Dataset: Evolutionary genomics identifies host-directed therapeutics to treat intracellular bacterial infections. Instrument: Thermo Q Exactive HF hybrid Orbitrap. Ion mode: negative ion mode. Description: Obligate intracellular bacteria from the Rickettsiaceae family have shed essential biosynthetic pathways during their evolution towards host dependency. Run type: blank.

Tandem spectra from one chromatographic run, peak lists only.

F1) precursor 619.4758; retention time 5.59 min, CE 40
mz,intensity
95.980,13
100.931,12
101.002,11
140.971,13
183.910,15
189.144,18
215.913,15
301.803,30
424.306,15
439.488,14
442.487,15
529.463,100

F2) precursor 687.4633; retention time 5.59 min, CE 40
mz,intensity
60.962,7
68.994,100
112.984,96
301.780,10

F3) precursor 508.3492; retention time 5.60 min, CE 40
mz,intensity
50.914,7
59.013,16
61.987,100
82.086,7
87.935,8
301.783,14

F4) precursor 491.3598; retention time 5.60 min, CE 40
mz,intensity
62.707,21
79.664,22
201.729,23
301.792,100
304.607,24

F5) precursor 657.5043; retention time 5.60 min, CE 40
mz,intensity
83.024,100
91.124,9
215.250,11
272.210,10
301.765,20
301.806,27

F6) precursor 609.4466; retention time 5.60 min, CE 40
mz,intensity
55.229,62
57.639,65
60.811,71
71.415,63
81.699,75
190.487,70
301.782,100

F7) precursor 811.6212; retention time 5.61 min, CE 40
mz,intensity
59.013,23
61.987,9
78.958,8
235.742,6
241.216,29
288.292,100
301.779,8
301.814,6
376.151,6
737.578,32

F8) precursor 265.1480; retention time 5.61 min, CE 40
mz,intensity
52.917,5
96.959,100
122.106,4
134.876,5
164.157,5
265.148,91

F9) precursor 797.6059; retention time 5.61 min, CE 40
mz,intensity
96.086,12
241.217,38
288.293,100
301.795,37
563.363,14
584.460,14
737.586,37
777.241,14

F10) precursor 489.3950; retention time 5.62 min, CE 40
mz,intensity
72.683,11
88.498,8
107.447,9
110.942,8
130.226,10
177.091,23
227.446,10
489.394,100

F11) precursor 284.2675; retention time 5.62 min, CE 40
mz,intensity
61.987,6
103.888,4
284.268,100

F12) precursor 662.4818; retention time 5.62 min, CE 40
mz,intensity
58.891,15
76.873,17
88.003,100
89.023,19
217.901,19
301.804,57
399.983,21

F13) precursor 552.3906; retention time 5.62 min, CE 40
mz,intensity
61.987,100
85.905,15
177.964,16
211.922,16

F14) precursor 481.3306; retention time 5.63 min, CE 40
mz,intensity
58.365,19
68.368,22
72.792,20
114.320,20
218.362,24
301.792,100
477.050,22

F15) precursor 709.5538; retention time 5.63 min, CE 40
mz,intensity
52.022,6
61.987,9
75.105,5
78.958,8
88.905,6
241.218,38
288.293,100
301.784,10
414.116,5
467.430,6
469.160,5
709.551,19

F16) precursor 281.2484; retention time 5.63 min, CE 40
mz,intensity
70.311,1
281.248,100

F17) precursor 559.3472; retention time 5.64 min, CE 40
mz,intensity
192.112,61
220.161,61
301.800,100
435.831,60

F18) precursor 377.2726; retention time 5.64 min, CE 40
mz,intensity
110.328,32
128.930,31
196.732,32
258.946,32
301.789,100

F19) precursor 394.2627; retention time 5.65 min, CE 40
mz,intensity
61.987,100
167.867,15
248.911,15
301.775,50
301.817,29
314.139,14
355.292,14
382.414,15

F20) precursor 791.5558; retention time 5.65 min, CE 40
mz,intensity
58.034,16
61.987,29
78.958,19
92.932,17
116.047,15
183.060,18
241.217,33
288.293,100
301.798,24
580.616,18
709.554,20

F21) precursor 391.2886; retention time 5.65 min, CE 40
mz,intensity
59.012,100

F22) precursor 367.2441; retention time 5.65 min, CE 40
mz,intensity
231.152,70
242.941,73
283.098,84
301.782,100
314.969,69

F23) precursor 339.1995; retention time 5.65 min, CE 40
mz,intensity
183.011,27
301.799,13
339.200,100

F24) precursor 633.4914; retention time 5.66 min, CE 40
mz,intensity
59.013,16
61.987,46
125.156,14
137.930,13
221.884,15
301.789,45
413.057,15
474.126,16
529.462,100

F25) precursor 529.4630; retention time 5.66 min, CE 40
mz,intensity
267.271,5
301.788,14
311.909,5
529.462,100

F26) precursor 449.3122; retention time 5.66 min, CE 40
mz,intensity
120.981,84
220.860,80
297.691,89
374.704,92
379.252,100
439.992,81
440.712,95

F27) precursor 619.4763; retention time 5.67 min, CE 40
mz,intensity
96.014,33
301.798,62
384.332,36
425.822,40
529.464,100

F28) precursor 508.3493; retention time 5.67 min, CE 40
mz,intensity
59.012,11
61.987,100
99.976,8
292.893,9
301.796,29

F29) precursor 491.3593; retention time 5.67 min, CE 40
mz,intensity
66.032,28
111.055,29
258.944,35
301.809,100
345.918,34

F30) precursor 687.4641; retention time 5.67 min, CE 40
mz,intensity
68.995,100
105.015,32
112.985,95
229.945,35
301.796,41
651.874,32
682.723,37

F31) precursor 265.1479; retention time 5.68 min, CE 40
mz,intensity
96.959,100
115.999,4
265.148,87

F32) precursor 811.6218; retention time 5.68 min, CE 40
mz,intensity
59.013,22
61.987,38
63.918,22
189.017,25
220.946,25
241.219,29
288.294,100
301.786,49

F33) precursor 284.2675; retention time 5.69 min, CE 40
mz,intensity
54.401,4
66.620,5
75.438,4
96.042,5
219.006,5
284.267,100

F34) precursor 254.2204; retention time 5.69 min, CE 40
mz,intensity
64.263,7
73.020,7
77.631,7
119.677,8
254.221,100

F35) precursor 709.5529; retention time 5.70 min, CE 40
mz,intensity
61.987,7
78.958,7
241.217,34
288.292,100
301.787,5
438.262,5
709.550,23

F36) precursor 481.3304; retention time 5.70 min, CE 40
mz,intensity
75.914,62
86.016,69
157.857,76
284.926,74
301.785,100
468.261,71

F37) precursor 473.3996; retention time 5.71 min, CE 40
mz,intensity
61.987,14
301.786,23
364.056,13
473.405,100

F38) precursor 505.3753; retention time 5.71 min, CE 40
mz,intensity
59.013,100
331.270,4
445.355,5

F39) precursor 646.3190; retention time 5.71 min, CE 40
mz,intensity
68.041,11
105.996,24
164.139,9
267.249,8
292.877,9
301.790,37
339.326,100
485.951,9

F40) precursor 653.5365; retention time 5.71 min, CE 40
mz,intensity
53.446,24
59.013,100
69.281,26
249.013,25
301.782,34

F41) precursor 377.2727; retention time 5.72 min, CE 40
mz,intensity
89.978,43
104.940,42
121.851,45
171.073,40
268.802,44
301.768,43
301.801,100

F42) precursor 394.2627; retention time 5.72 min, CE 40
mz,intensity
51.535,11
51.738,11
51.857,12
54.252,12
57.278,12
59.013,16
61.987,100
94.402,14
98.323,11
98.718,12
154.692,12
301.796,48
354.494,12

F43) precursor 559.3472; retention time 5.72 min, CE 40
mz,intensity
51.990,82
57.054,90
68.995,100
175.826,87

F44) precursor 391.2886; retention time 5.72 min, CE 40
mz,intensity
59.013,100

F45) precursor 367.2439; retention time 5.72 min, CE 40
mz,intensity
76.511,36
113.716,35
118.476,35
142.076,43
301.787,100

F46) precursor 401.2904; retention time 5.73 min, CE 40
mz,intensity
73.931,66
102.052,71
192.949,60
301.777,100

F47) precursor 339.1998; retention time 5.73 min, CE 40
mz,intensity
65.035,6
67.060,6
94.103,6
95.863,7
172.115,7
183.011,44
205.008,6
217.818,7
339.200,100

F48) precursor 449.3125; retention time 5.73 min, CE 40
mz,intensity
53.892,62
54.907,80
134.918,73
301.777,100
301.808,95
342.819,85

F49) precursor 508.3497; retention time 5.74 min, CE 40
mz,intensity
61.987,100
74.089,14
207.866,15
301.773,30
301.813,30

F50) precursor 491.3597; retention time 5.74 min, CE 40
mz,intensity
97.132,32
166.815,30
205.831,31
205.913,31
301.776,100

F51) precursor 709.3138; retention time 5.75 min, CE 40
mz,intensity
55.909,8
61.987,100
288.293,32
301.782,11
339.325,17
341.794,8
442.158,9
446.115,9
467.759,8

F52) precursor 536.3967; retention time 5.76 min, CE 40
mz,intensity
61.987,100
72.074,26
113.867,26
128.931,30
301.770,32
301.803,61
336.155,29
526.722,32

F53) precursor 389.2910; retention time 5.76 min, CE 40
mz,intensity
59.013,100
63.232,27
65.376,28
179.836,29
362.448,30

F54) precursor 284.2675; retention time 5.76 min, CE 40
mz,intensity
52.774,3
98.687,4
123.273,4
284.268,100

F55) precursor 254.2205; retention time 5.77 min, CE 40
mz,intensity
63.073,7
102.939,8
115.969,9
127.010,7
254.221,100

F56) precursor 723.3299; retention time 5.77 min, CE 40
mz,intensity
56.267,9
57.415,8
61.987,100
72.535,8
217.297,8
301.797,10
456.236,10

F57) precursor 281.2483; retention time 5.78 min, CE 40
mz,intensity
70.310,1
281.248,100

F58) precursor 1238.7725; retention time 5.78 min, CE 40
mz,intensity
118.856,57
187.141,63
301.788,100
519.251,69
573.649,60
878.163,57

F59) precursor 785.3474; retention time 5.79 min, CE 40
mz,intensity
55.634,8
61.987,100
63.468,8
90.216,9
137.724,9
197.338,11
301.778,36
764.006,11

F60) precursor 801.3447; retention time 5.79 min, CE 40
mz,intensity
61.987,100
79.962,5
122.861,6
301.784,8

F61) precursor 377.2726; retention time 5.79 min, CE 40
mz,intensity
130.385,38
230.295,38
281.610,40
301.789,100

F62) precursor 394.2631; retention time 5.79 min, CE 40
mz,intensity
61.987,100
218.891,18
283.957,19
301.763,30
301.804,94

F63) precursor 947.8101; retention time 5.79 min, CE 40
mz,intensity
69.971,8
85.879,8
224.947,10
301.774,15
301.814,18
473.400,100
536.703,10
676.937,10
865.862,11

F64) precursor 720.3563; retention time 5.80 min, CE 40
mz,intensity
50.841,15
59.012,100
59.715,14
62.310,14
77.940,14
142.590,12
223.322,13

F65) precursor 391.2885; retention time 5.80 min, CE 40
mz,intensity
59.013,100

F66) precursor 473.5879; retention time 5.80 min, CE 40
mz,intensity
186.201,17
267.269,100
301.773,27
301.809,38
349.947,18

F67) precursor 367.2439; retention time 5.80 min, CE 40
mz,intensity
67.389,72
80.133,75
90.210,72
125.221,84
137.186,72
159.264,63
223.179,73
300.551,71
301.788,100

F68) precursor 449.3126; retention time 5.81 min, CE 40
mz,intensity
82.206,54
119.915,64
140.658,49
146.632,46
172.671,54
177.783,54
301.788,100

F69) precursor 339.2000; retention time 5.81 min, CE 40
mz,intensity
164.859,7
183.012,40
301.795,13
339.199,100

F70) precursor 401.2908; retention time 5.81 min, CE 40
mz,intensity
52.566,83
57.137,65
73.403,56
86.021,71
90.765,60
95.829,67
222.742,77
301.796,100
393.609,85

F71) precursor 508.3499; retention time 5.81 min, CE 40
mz,intensity
61.987,100
76.338,13
130.449,13
147.596,13
272.557,16
301.795,21

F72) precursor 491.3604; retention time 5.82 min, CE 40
mz,intensity
68.603,83
93.661,75
102.420,83
107.158,84
110.187,82
301.781,100

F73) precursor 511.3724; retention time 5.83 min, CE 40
mz,intensity
55.052,20
115.022,20
118.873,18
301.783,100

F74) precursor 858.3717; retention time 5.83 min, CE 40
mz,intensity
103.115,13
301.799,19
311.976,35
423.419,100
748.406,79

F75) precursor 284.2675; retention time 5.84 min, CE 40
mz,intensity
56.609,4
135.707,4
284.267,100

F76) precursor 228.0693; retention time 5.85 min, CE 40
mz,intensity
67.055,10
92.049,12
93.034,12
141.001,40
156.011,79
191.088,10
228.070,100

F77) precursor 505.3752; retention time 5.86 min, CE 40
mz,intensity
56.095,4
59.013,100
76.587,5
82.684,4
301.779,6
445.356,8

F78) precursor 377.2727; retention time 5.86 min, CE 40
mz,intensity
50.684,50
53.437,47
72.172,43
73.091,45
73.462,47
88.924,52
175.392,53
301.789,100

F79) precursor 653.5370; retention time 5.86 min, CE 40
mz,intensity
59.013,100
83.102,29
158.816,26
261.941,29
301.779,64
301.813,33
433.243,26
464.832,31

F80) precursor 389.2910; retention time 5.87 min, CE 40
mz,intensity
59.013,100
69.963,28
198.919,31
216.218,28
248.718,39
280.738,27
301.799,41

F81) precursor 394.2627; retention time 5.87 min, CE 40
mz,intensity
61.987,100
67.945,11
182.119,13
301.786,12
378.139,13

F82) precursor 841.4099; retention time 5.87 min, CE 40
mz,intensity
61.987,100
87.108,10
117.130,10
168.790,10
223.007,9
235.176,10
275.103,10
301.778,17
301.812,11
614.997,11
633.056,11

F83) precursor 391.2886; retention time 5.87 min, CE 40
mz,intensity
59.013,100

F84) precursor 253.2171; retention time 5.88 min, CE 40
mz,intensity
107.879,2
253.217,100

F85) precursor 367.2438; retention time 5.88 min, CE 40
mz,intensity
59.013,19
138.851,21
187.773,27
301.798,100

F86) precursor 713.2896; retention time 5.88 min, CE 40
mz,intensity
61.987,100
75.021,10
96.078,11
260.168,11
282.790,10
301.775,27
301.814,21
356.677,10
542.685,14
604.454,11
656.615,10

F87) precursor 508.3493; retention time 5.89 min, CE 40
mz,intensity
61.987,100
301.771,25
301.807,32
335.903,14
354.135,14
409.463,13

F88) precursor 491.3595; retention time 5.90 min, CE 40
mz,intensity
248.087,31
248.117,32
301.769,74
301.810,100
329.352,30
394.230,32

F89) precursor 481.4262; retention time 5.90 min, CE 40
mz,intensity
81.033,35
83.049,100
301.798,11
481.426,33

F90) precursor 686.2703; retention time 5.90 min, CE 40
mz,intensity
61.987,50
121.865,48
145.069,54
188.107,63
206.978,58
301.795,100
446.308,55
558.107,57

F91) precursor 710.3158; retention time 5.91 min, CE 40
mz,intensity
59.013,100
61.987,5
82.089,4
238.249,5
255.233,10
281.250,30
301.792,26
